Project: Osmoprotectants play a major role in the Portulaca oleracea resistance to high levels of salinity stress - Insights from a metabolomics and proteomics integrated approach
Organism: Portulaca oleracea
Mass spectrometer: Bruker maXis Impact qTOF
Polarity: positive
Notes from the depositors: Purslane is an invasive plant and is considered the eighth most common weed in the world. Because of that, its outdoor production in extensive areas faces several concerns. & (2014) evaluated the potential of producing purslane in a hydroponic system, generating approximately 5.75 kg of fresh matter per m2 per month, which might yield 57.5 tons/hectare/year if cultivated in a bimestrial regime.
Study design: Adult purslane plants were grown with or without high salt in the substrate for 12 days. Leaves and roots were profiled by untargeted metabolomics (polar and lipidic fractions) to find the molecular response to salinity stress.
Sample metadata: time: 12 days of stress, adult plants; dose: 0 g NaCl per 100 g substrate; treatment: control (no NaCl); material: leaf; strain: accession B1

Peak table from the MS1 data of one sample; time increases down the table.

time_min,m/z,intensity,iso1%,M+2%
13.62,409.382,1.2e3,-,-
13.62,797.581,1.0e3,-,-
13.62,299.258,8.6e2,-,-
13.64,816.929,1.0e3,-,-
13.64,983.705,8.0e2,-,-
13.64,703.544,2.0e3,-,-
13.64,507.516,1.1e3,-,-
13.65,558.531,2.1e3,35,-
13.66,916.676,1.7e3,-,-
13.67,296.332,1.7e3,-,-
13.67,438.380,9.3e2,-,-
13.68,720.522,1.9e3,-,-
13.68,433.332,1.0e3,-,-
13.68,300.896,9.7e2,-,-
13.69,538.446,1.0e3,-,-
13.69,874.969,9.8e2,-,-
13.69,371.102,8.1e2,-,-
13.69,868.123,9.1e2,-,-
13.70,957.871,1.1e3,-,-
13.70,505.853,8.8e2,-,-
13.70,290.183,8.4e2,-,-
13.72,704.548,9.4e2,-,-
13.73,758.886,1.4e3,-,-
13.73,836.275,1.1e3,-,-
13.74,954.686,1.0e3,-,-
13.74,956.866,1.5e3,-,-
13.74,1521.975,1.2e3,-,-
13.74,424.897,1.1e3,-,-
13.74,781.060,8.8e2,-,-
13.74,507.516,8.4e2,-,-
13.74,978.801,8.0e2,-,-
13.77,875.650,9.0e2,-,-
13.78,367.114,8.4e2,-,-
13.78,299.161,8.2e2,-,-
13.79,308.195,8.2e2,-,-
13.79,681.161,8.2e2,-,-
13.80,599.517,1.6e3,51,-
13.80,739.539,1.1e3,-,-
13.80,325.201,1.0e3,-,-
13.80,977.795,1.0e3,-,-
